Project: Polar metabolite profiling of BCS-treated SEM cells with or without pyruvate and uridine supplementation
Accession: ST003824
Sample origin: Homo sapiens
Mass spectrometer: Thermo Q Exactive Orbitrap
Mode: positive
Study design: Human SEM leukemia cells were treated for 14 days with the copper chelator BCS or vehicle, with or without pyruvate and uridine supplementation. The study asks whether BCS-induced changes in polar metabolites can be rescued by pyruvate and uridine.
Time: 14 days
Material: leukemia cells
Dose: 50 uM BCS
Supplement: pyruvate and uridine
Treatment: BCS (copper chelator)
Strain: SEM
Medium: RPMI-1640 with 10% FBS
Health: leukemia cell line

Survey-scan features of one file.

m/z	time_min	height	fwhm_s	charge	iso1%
230.990	12.23	4.2e4	9	-	-
118.079	12.23	4.0e4	35	-	-
176.139	12.25	1.0e5	21	-	-
827.750	12.25	8.4e4	17	-	-
154.086	12.25	4.1e4	407	-	-
993.500	12.28	1.4e5	34	-	-
993.700	12.28	1.1e5	38	-	-
710.501	12.28	8.6e4	44	-	-
823.590	12.28	6.1e4	20	2	62
341.001	12.28	4.9e4	24	-	-
993.099	12.28	4.5e4	23	-	-
705.790	12.28	3.9e4	12	-	-
710.214	12.30	1.9e5	58	-	-
606.082	12.30	1.1e5	12	-	-
823.757	12.30	6.4e4	14	-	-
994.102	12.30	5.4e4	20	-	-
210.100	12.30	4.5e4	35	-	-
830.419	12.30	4.2e4	14	-	-
823.924	12.30	4.2e4	43	-	-
243.964	12.33	5.0e5	23	-	-
827.917	12.33	2.0e5	23	3	109
304.022	12.33	1.5e5	20	1	25
278.974	12.33	1.3e5	20	-	-
993.901	12.33	1.1e5	18	-	-
993.299	12.33	9.1e4	32	1	51
499.949	12.33	8.2e4	21	-	-
212.091	12.33	5.5e4	8	-	-
240.142	12.33	5.3e4	54	-	-
988.107	12.33	5.0e4	31	-	-
322.033	12.33	4.8e4	18	-	-
361.026	12.33	3.8e4	23	-	-
320.000	12.36	2.8e5	21	1	12
345.048	12.36	1.5e5	20	1	25
828.418	12.36	1.4e5	34	-	-
259.938	12.36	9.3e4	23	-	-
243.054	12.36	8.9e4	26	-	-
527.939	12.36	6.8e4	21	-	-
387.041	12.36	6.8e4	17	-	-
286.979	12.36	6.4e4	9	-	-
507.961	12.36	5.3e4	20	-	-
296.984	12.36	4.7e4	21	-	-
266.050	12.36	3.7e4	9	-	-
458.921	12.36	3.6e4	17	-	-
385.045	12.38	1.9e5	18	-	-
284.991	12.38	1.2e5	23	-	-
271.005	12.38	6.2e4	12	-	-
823.423	12.38	5.9e4	26	-	-
546.987	12.38	5.8e4	20	-	-
292.987	12.38	5.1e4	11	-	-
477.967	12.38	5.1e4	14	-	-
522.986	12.38	3.9e4	17	-	-
505.958	12.41	3.7e5	18	-	-
189.160	12.41	2.5e5	17	-	-
828.084	12.41	2.1e5	37	-	-
221.003	12.41	6.1e4	49	-	-
112.050	12.41	5.7e4	29	-	-
706.505	12.41	5.2e4	34	-	-
383.020	12.41	5.2e4	17	-	-
521.937	12.41	4.4e4	20	-	-
400.087	12.41	3.8e4	6	-	-
709.928	12.43	2.3e5	57	-	-
483.972	12.43	8.8e4	17	-	-
361.038	12.43	6.0e4	17	-	-
378.065	12.43	3.9e4	14	-	-
709.785	12.46	2.0e5	40	-	-
344.047	12.46	7.5e4	11	-	-
306.092	12.48	5.1e5	12	1	14
328.074	12.48	4.0e5	9	1	11
234.076	12.48	2.1e5	24	-	-
263.087	12.48	1.1e5	11	-	-
709.642	12.48	1.1e5	54	1	37
828.752	12.48	5.2e4	46	-	-
464.079	12.48	5.1e4	9	-	-
464.938	12.51	6.5e4	26	-	-
218.987	12.51	5.2e4	9	-	-
370.096	12.51	4.5e4	9	-	-
115.086	12.53	2.9e5	15	-	-
250.987	12.53	1.7e5	261	-	-
70.065	12.53	6.4e4	20	-	-
407.041	12.53	5.5e4	9	-	-
402.085	12.56	7.1e4	12	-	-
314.146	12.56	5.5e4	480	-	-
164.128	12.61	3.6e4	116	-	-
369.247	12.66	1.1e5	20	1	24
446.081	12.66	4.3e4	6	-	-
424.100	12.69	2.1e5	11	1	17
584.135	12.69	3.9e4	23	-	-
618.318	12.69	3.8e4	36	-	-
296.044	12.71	3.9e4	74	-	-
142.948	12.74	4.8e4	262	-	-
144.102	12.82	2.6e5	19	-	-
708.505	12.82	3.7e4	62	-	-
706.362	12.87	4.3e4	25	-	-
175.144	12.92	3.9e4	31	-	-
545.964	13.00	1.5e5	26	1	35
405.007	13.00	7.6e4	12	-	-
598.066	13.00	5.7e4	12	-	-
431.382	13.00	4.0e4	90	-	-
830.670	13.00	3.6e4	17	-	-
523.997	13.02	5.2e5	22	1	12
586.991	13.02	6.2e4	22	-	-
158.117	13.02	4.7e4	470	-	-
255.097	13.02	4.4e4	51	-	-
561.941	13.02	3.9e4	26	-	-
567.943	13.02	3.9e4	33	-	-
152.056	13.05	6.3e4	62	-	-
563.974	13.07	7.4e4	23	-	-
377.117	13.13	5.1e4	11	-	-
190.050	13.15	7.5e4	473	-	-
827.750	13.15	3.7e4	34	1	83
366.064	13.18	4.4e4	16	-	-
101.071	13.28	2.3e5	65	-	-
127.061	13.28	4.6e4	153	-	-
988.698	13.41	4.8e4	11	-	-
988.581	13.54	4.5e4	12	-	-
199.091	13.57	8.5e4	22	-	-
191.076	13.57	3.6e4	20	-	-
84.081	13.59	6.5e4	20	-	-
177.108	13.59	4.8e4	19	-	-
988.639	13.59	4.4e4	20	-	-
347.070	13.62	6.2e4	11	-	-
154.123	13.64	2.2e5	15	-	-
246.180	13.64	1.8e5	17	-	-
136.100	13.64	1.0e5	15	-	-
154.130	13.64	4.8e4	17	-	-
830.417	13.64	4.5e4	14	-	-
367.132	13.67	2.6e5	11	1	17
90.094	13.67	9.0e4	17	-	-
194.044	13.67	8.3e4	11	-	-
258.060	13.67	6.3e4	9	-	-
212.055	13.67	5.9e4	9	-	-
304.065	13.70	4.4e5	11	1	11
360.031	13.70	3.8e5	9	1	12
366.038	13.70	2.6e5	12	1	15
665.125	13.70	2.2e5	9	1	30
276.070	13.70	1.3e5	11	-	-
286.055	13.70	1.1e5	11	-	-
476.194	13.70	8.3e4	11	-	-
385.071	13.70	6.1e4	11	-	-
687.103	13.70	5.9e4	9	-	-
382.013	13.70	5.4e4	9	-	-
407.052	13.70	3.5e4	11	-	-
388.020	13.72	6.7e4	12	-	-
401.048	13.72	6.0e4	11	-	-
779.420	13.77	8.2e4	11	-	-
100.087	13.80	9.1e4	51	-	-
779.511	13.82	9.0e4	12	-	-
714.553	13.82	8.4e4	23	-	-
714.469	13.90	5.7e4	26	3	111
714.971	13.90	4.7e4	19	-	-
779.602	13.93	1.1e5	11	-	-
857.361	13.93	5.5e4	23	-	-
857.560	13.93	5.3e4	14	-	-
70.065	13.98	1.1e5	9	-	-
714.637	13.98	7.4e4	20	-	-
993.699	13.98	3.8e4	36	-	-
175.110	14.03	2.3e5	17	-	-
714.720	14.03	1.0e5	22	-	-
175.129	14.03	8.6e4	18	-	-
714.887	14.03	7.3e4	32	-	-
210.100	14.03	4.3e4	62	-	-
125.038	14.03	3.6e4	202	-	-
116.070	14.06	1.5e5	26	-	-
175.056	14.06	5.7e4	11	-	-
371.210	14.06	4.9e4	12	-	-
218.186	14.08	1.9e5	54	1	14
175.125	14.08	1.8e5	12	-	-
219.082	14.08	1.6e5	17	-	-
175.108	14.08	9.7e4	14	-	-
185.134	14.08	9.0e4	22	-	-
179.090	14.08	5.6e4	29	-	-
175.105	14.08	4.6e4	12	-	-
175.134	14.08	3.9e4	9	-	-
176.116	14.11	4.8e5	22	1	7
197.101	14.11	4.3e5	20	1	7
130.097	14.11	2.2e5	20	-	-
70.065	14.11	1.9e5	15	-	-
185.118	14.11	1.5e5	17	-	-
187.131	14.11	6.2e4	20	-	-
253.179	14.11	5.9e4	229	-	-
213.074	14.11	4.8e4	15	-	-
185.153	14.11	4.1e4	254	-	-
219.108	14.11	3.6e4	9	-	-
122.084	14.11	3.6e4	20	-	-
158.092	14.13	3.0e5	22	-	-
175.112	14.13	2.6e5	14	-	-
175.127	14.13	2.4e5	20	-	-
207.109	14.13	2.2e5	18	-	-
167.103	14.13	1.0e5	20	-	-
138.105	14.13	1.0e5	18	-	-
75.075	14.13	8.7e4	22	-	-
253.096	14.13	6.0e4	23	-	-
261.242	14.13	4.9e4	456	-	-
381.219	14.13	3.9e4	9	-	-
366.064	14.13	3.7e4	14	-	-
308.278	14.13	3.6e4	214	-	-
139.123	14.16	3.6e5	651	-	-
184.130	14.16	2.1e5	22	-	-
185.120	14.16	9.5e4	12	-	-
229.090	14.16	7.9e4	17	-	-
238.114	14.16	5.9e4	20	-	-
254.092	14.16	4.1e4	20	-	-
175.058	14.18	6.7e4	18	-	-
157.108	14.18	5.6e4	20	-	-
136.075	14.18	4.4e4	485	-	-
200.037	14.18	3.8e4	326	-	-
95.060	14.18	3.6e4	215	-	-
185.118	14.21	1.4e5	26	-	-
202.144	14.24	3.6e4	452	-	-
993.499	14.37	4.4e4	64	-	-
428.034	14.39	3.7e4	14	-	-
830.586	14.50	4.4e4	19	-	-
993.900	14.52	3.7e4	11	-	-
189.134	14.55	1.0e5	20	-	-
521.063	14.60	3.6e4	16	-	-
186.196	14.65	3.9e4	403	-	-
184.180	15.07	1.2e5	513	-	-
257.932	15.14	1.2e5	17	-	-
262.887	15.14	4.5e4	19	-	-
172.133	15.22	1.6e5	479	-	-
456.936	15.27	5.9e4	16	-	-
116.045	15.35	3.8e4	39	-	-
139.018	15.48	1.5e5	417	-	-
710.358	15.48	5.8e4	12	-	-
180.044	15.51	8.0e4	317	-	-
168.138	15.51	4.1e4	272	-	-
296.044	15.53	5.7e4	101	-	-
182.165	15.53	5.2e4	455	-	-
276.195	15.56	4.2e4	453	-	-
89.107	15.61	2.1e5	274	-	-
241.154	15.64	6.2e4	216	-	-
72.081	15.69	2.5e5	278	-	-
436.340	15.82	5.6e4	132	-	-
87.104	15.87	4.0e4	145	-	-
173.117	15.92	3.9e4	410	-	-
82.013	16.10	4.8e4	443	-	-
193.002	16.26	4.2e4	432	-	-
125.038	16.42	4.0e4	9	-	-
274.994	16.47	5.9e4	119	-	-
257.967	16.47	3.7e4	156	-	-
158.165	16.52	2.3e5	94	1	8
709.928	16.52	6.2e4	16	-	-
164.067	16.55	1.7e5	458	-	-
176.103	16.55	9.9e4	27	-	-
176.139	16.57	3.7e4	86	-	-
234.133	16.60	1.6e5	610	-	-
125.038	16.60	3.5e4	25	-	-
828.083	16.62	5.3e4	16	-	-
97.991	16.75	1.2e5	417	-	-
375.935	16.78	7.0e4	145	-	-
311.944	16.78	5.1e4	122	-	-
462.145	16.78	5.0e4	164	-	-
256.983	16.88	4.0e4	133	-	-
164.103	16.99	1.7e5	56	-	-
141.051	16.99	3.9e4	317	-	-
452.879	17.01	5.9e4	111	-	-
351.936	17.07	9.1e4	112	-	-
233.967	17.07	5.3e4	115	-	-
378.899	17.14	4.0e4	111	-	-
177.054	17.17	5.8e4	216	-	-
273.960	17.20	4.9e4	61	-	-
297.959	17.25	6.6e4	92	-	-
151.111	17.27	5.9e4	320	-	-
367.092	17.27	5.4e4	19	-	-
143.039	17.30	1.4e5	123	-	-
166.090	17.30	3.9e4	30	-	-
198.001	17.35	5.8e4	137	-	-
221.016	17.38	4.1e4	126	-	-
119.039	17.38	4.0e4	109	-	-
197.017	17.40	8.4e4	111	-	-
374.901	17.43	1.4e5	81	-	-
199.169	17.51	1.1e5	485	-	-
440.941	17.51	4.0e4	19	-	-
161.050	17.56	6.4e4	92	-	-
203.955	17.59	3.9e4	98	-	-
438.839	17.61	4.5e4	50	-	-
378.873	17.61	3.7e4	31	-	-
144.927	17.64	2.1e5	52	-	-
296.925	17.64	1.0e5	33	-	-
218.948	17.64	4.7e4	25	-	-
362.896	17.66	4.9e4	11	-	-
374.855	17.69	6.6e4	8	-	-
249.184	17.79	6.4e4	477	-	-
206.943	17.79	5.4e4	8	-	-
127.075	17.79	3.6e4	277	-	-
280.161	17.82	6.4e4	488	-	-
107.070	17.82	6.0e4	149	-	-
212.212	17.82	4.9e4	9	-	-
143.106	17.82	4.1e4	300	-	-
84.963	17.84	1.5e5	13	-	-
186.944	17.84	1.5e5	13	-	-
328.010	17.84	7.5e4	14	-	-
129.138	17.89	2.8e5	274	-	-
115.123	17.89	1.4e5	150	-	-
408.867	17.89	1.3e5	7	-	-
378.877	17.89	1.1e5	9	-	-
290.883	17.89	1.1e5	15	-	-
308.884	17.89	1.0e5	9	-	-
887.260	17.92	1.8e5	25	-	-
202.921	17.92	1.6e5	77	-	-
111.091	17.94	4.3e5	507	-	-
234.901	17.94	2.1e5	9	-	-
268.893	17.94	1.1e5	18	-	-
160.180	17.94	9.3e4	73	-	-
86.974	17.94	7.3e4	7	-	-
981.732	17.96	4.1e5	23	-	-
316.919	17.96	3.4e5	23	-	-
717.826	17.96	3.3e5	10	-	-
426.866	17.96	3.3e5	22	-	-
128.962	17.96	3.1e5	31	-	-
356.912	17.96	2.5e5	26	-	-
128.970	17.96	1.9e5	26	-	-
169.980	17.96	1.9e5	31	-	-
372.906	17.96	1.8e5	20	-	-
504.803	17.96	1.5e5	7	-	-
381.901	17.96	1.4e5	10	-	-
77.642	17.96	1.3e5	20	-	-
84.531	17.96	6.8e4	10	-	-
82.089	17.96	6.3e4	9	-	-
234.907	17.99	5.5e5	28	-	-
274.897	17.99	5.4e5	28	-	-
888.732	17.99	4.8e5	19	1	57
170.950	17.99	3.5e5	28	-	-
332.914	17.99	3.1e5	22	-	-
292.875	17.99	3.0e5	28	-	-
697.314	17.99	2.8e5	16	-	-
438.878	17.99	2.8e5	19	-	-
527.885	17.99	2.6e5	25	-	-
865.276	17.99	2.3e5	25	-	-
801.807	17.99	2.2e5	12	-	-
239.088	17.99	2.0e5	29	-	-
316.905	17.99	2.0e5	13	-	-
844.716	17.99	1.8e5	25	-	-
803.279	17.99	1.7e5	18	-	-
226.904	17.99	1.6e5	31	-	-
104.008	17.99	1.5e5	31	-	-
235.012	17.99	1.5e5	32	-	-
301.139	17.99	1.4e5	31	-	-
142.966	17.99	1.3e5	28	-	-
261.130	17.99	1.3e5	32	-	-
550.869	17.99	1.2e5	32	-	-
358.916	18.01	5.3e5	29	-	-
939.744	18.01	5.1e5	20	-	-
895.777	18.01	5.1e5	18	-	-
526.830	18.01	5.0e5	23	-	-
970.739	18.01	4.8e5	23	-	-
793.758	18.01	4.7e5	22	-	-
84.963	18.01	3.6e5	16	-	-
320.903	18.01	3.3e5	20	-	-
728.316	18.01	3.3e5	18	-	-
834.281	18.01	3.1e5	15	2	63
719.297	18.01	2.9e5	19	-	-
817.713	18.01	2.7e5	19	-	-
866.716	18.01	2.5e5	6	-	-
168.953	18.01	2.4e5	29	-	-
606.292	18.01	2.2e5	19	-	-
750.795	18.01	2.1e5	9	-	-
814.269	18.01	1.9e5	10	-	-
929.254	18.01	1.8e5	25	2	164
317.914	18.01	1.7e5	23	-	-
867.250	18.01	1.7e5	13	-	-
80.085	18.01	1.6e5	16	-	-
602.346	18.01	1.3e5	19	-	-
294.872	18.01	1.3e5	12	-	-
438.831	18.01	1.2e5	21	-	-
82.089	18.01	1.2e5	18	-	-
70.315	18.01	1.2e5	18	-	-
85.219	18.01	1.0e5	25	-	-
91.420	18.01	9.6e4	13	-	-
155.106	18.01	9.0e4	610	-	-
80.084	18.01	8.7e4	13	-	-
976.660	18.04	5.7e5	20	-	-
762.756	18.04	4.5e5	18	-	-
877.739	18.04	4.4e5	9	-	-
435.853	18.04	3.8e5	16	-	-
837.715	18.04	3.6e5	19	-	-
908.741	18.04	3.6e5	19	-	-
659.272	18.04	3.5e5	13	-	-
846.736	18.04	3.4e5	16	-	-
213.146	18.04	3.3e5	23	-	-
795.731	18.04	3.0e5	18	-	-
773.748	18.04	3.0e5	25	-	-
70.754	18.04	2.8e5	20	-	-
823.289	18.04	2.8e5	22	2	115
173.078	18.04	2.5e5	19	-	-
708.306	18.04	2.4e5	15	-	-
921.704	18.04	2.3e5	13	-	-
466.854	18.04	2.3e5	18	-	-
519.821	18.04	2.3e5	13	-	-
593.329	18.04	2.3e5	13	-	-
700.790	18.04	2.0e5	20	-	-
635.316	18.04	2.0e5	22	-	-
951.230	18.04	1.9e5	13	2	110
933.701	18.04	1.9e5	18	-	-
868.721	18.04	1.8e5	16	-	-
890.702	18.04	1.7e5	26	-	-
72.757	18.04	1.7e5	10	-	-
772.277	18.04	1.6e5	23	-	-
70.753	18.04	1.5e5	16	-	-
806.722	18.04	1.4e5	10	-	-
